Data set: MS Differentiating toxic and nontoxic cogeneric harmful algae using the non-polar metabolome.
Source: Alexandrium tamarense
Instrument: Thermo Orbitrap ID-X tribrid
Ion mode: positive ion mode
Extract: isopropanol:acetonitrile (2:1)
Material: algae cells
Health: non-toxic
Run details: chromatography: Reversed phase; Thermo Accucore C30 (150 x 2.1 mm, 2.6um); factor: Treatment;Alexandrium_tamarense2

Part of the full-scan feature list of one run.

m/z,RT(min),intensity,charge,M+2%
960.932,9.44,1.6e6,1,32
974.948,9.44,1.3e6,1,31
537.524,9.44,8.5e5,1,-
895.809,9.44,7.4e5,1,23
880.870,9.45,2.0e6,1,22
934.916,9.45,1.5e6,1,22
894.885,9.45,1.5e6,1,23
948.932,9.45,1.0e6,1,23
815.747,9.45,1.0e6,1,21
1155.950,9.47,1.7e6,1,28
1221.073,9.47,1.4e6,1,30
1235.089,9.47,1.1e6,1,40
1201.011,9.47,9.2e5,1,-
1303.058,9.47,8.3e5,1,48
1126.994,9.47,2.6e6,1,39
1076.979,9.50,4.6e6,1,25
911.804,9.50,4.4e6,1,19
1102.995,9.50,4.2e6,1,33
806.796,9.50,3.1e6,1,18
1034.927,9.50,2.0e6,1,26
1048.948,9.50,1.8e6,1,-
1795.663,9.50,1.7e6,1,77
1022.932,9.50,9.9e5,1,33
1026.943,9.50,9.8e5,1,-
962.911,9.50,8.3e5,1,-
1173.073,9.50,7.8e5,1,37
938.854,9.50,7.1e5,1,-
950.911,9.52,2.2e6,1,24
964.927,9.52,1.5e6,1,24
982.880,9.54,4.4e6,1,26
1319.234,9.54,3.9e6,1,53
770.681,9.54,2.9e6,1,19
1129.010,9.54,2.8e6,1,29
1359.266,9.54,1.7e6,1,47
1002.943,9.54,9.7e5,1,-
668.634,9.54,9.3e5,1,13
1421.282,9.54,8.2e5,1,64
836.728,9.55,4.5e6,1,20
1179.020,9.55,2.4e6,1,34
371.316,9.55,2.0e6,1,-
279.159,9.55,1.5e6,1,-
369.352,9.55,1.5e6,1,-
1307.235,9.55,1.2e6,1,43
1333.250,9.55,1.1e6,1,38
1100.979,9.56,3.9e6,1,-
1293.219,9.56,3.0e6,1,47
1267.203,9.57,1.3e6,1,50
338.342,9.57,9.1e5,-,-
984.896,9.58,2.3e6,1,20
1120.008,9.58,7.2e5,1,-
1028.958,9.58,3.7e6,1,30
1078.974,9.58,3.4e6,1,31
1042.974,9.58,2.8e6,1,26
1092.989,9.58,2.4e6,1,32
1013.851,9.58,2.1e6,1,23
968.900,9.58,8.2e5,1,-
963.835,9.59,1.9e6,1,23
892.869,9.60,2.2e6,1,19
908.901,9.60,1.0e6,1,25
922.916,9.60,7.8e5,1,23
1060.927,9.60,7.5e5,1,20
1105.010,9.63,3.4e6,1,28
1131.026,9.64,3.9e6,1,31
886.838,9.64,3.6e6,1,18
1076.979,9.64,2.1e6,1,-
1050.964,9.64,8.6e5,1,27
1084.984,9.64,7.3e5,1,24
1004.958,9.66,3.6e6,1,28
939.835,9.66,2.0e6,1,25
1018.974,9.67,2.7e6,1,26
978.942,9.67,1.3e6,1,25
992.958,9.67,9.4e5,1,27
1241.021,9.68,1.9e6,1,41
994.916,9.68,7.1e5,1,-
1030.974,9.69,1.1e6,1,25
1111.000,9.69,7.3e5,1,28
1044.990,9.69,7.2e5,1,29
1403.328,9.71,4.0e6,1,56
996.932,9.72,3.5e6,1,27
1036.927,9.72,1.2e6,1,26
986.911,9.72,9.2e5,1,19
1377.313,9.74,2.2e6,1,59
1133.042,9.74,1.8e6,1,32
1088.958,9.74,1.7e6,1,31
1334.270,9.75,1.5e6,1,45
920.901,9.75,9.7e5,1,20
866.854,9.76,2.6e6,1,17
1105.011,9.76,1.9e6,1,26
1351.297,9.76,1.1e6,1,57
458.420,9.76,8.5e5,-,-
1090.989,9.78,1.6e6,1,33
1261.120,9.78,1.2e6,1,43
988.927,9.80,1.3e6,1,19
1032.989,9.81,4.7e6,1,27
1047.005,9.81,3.1e6,1,31
967.866,9.81,3.1e6,1,19
936.896,9.81,4.0e6,1,22
1189.098,9.92,7.9e5,1,39
479.392,9.94,3.0e6,-,-
990.942,9.94,9.9e5,1,23
922.916,10.08,7.6e5,1,22
1301.166,10.18,1.4e6,1,52
492.405,10.41,4.4e6,-,-
493.408,10.81,1.5e6,-,-
1269.234,10.88,1.0e6,1,52
413.266,11.57,3.4e6,1,-
301.141,11.57,1.4e6,-,-
922.786,11.71,1.7e6,1,-
868.739,11.71,1.5e6,1,-
968.770,11.71,1.3e6,1,23
918.755,11.71,1.3e6,1,-
896.771,11.71,1.2e6,-,-
846.755,11.71,9.9e5,1,-
872.771,11.71,9.1e5,1,-
818.724,11.71,8.3e5,1,-
890.724,11.71,7.1e5,1,-
800.604,11.74,5.1e6,1,15
814.619,11.74,4.2e6,1,14
822.755,11.74,1.4e6,1,19
850.786,11.74,1.2e6,-,-
876.802,11.74,1.1e6,1,-
848.771,11.74,1.1e6,1,-
894.755,11.74,1.0e6,-,-
912.729,11.74,9.1e5,1,12
658.541,11.74,8.5e5,-,-
786.588,11.74,7.5e5,1,-
772.573,11.74,7.3e5,1,-
430.914,11.76,1.7e6,1,3
498.901,11.76,1.2e6,1,-
702.864,11.76,1.2e6,1,4
634.876,11.76,1.0e6,1,5
838.838,11.76,8.1e5,1,-
226.951,11.77,2.1e6,1,-
566.889,11.77,1.5e6,-,-
362.926,11.77,9.2e5,1,-
770.851,11.77,9.1e5,-,-
800.604,11.95,2.7e6,1,15
814.619,11.95,1.0e6,1,15
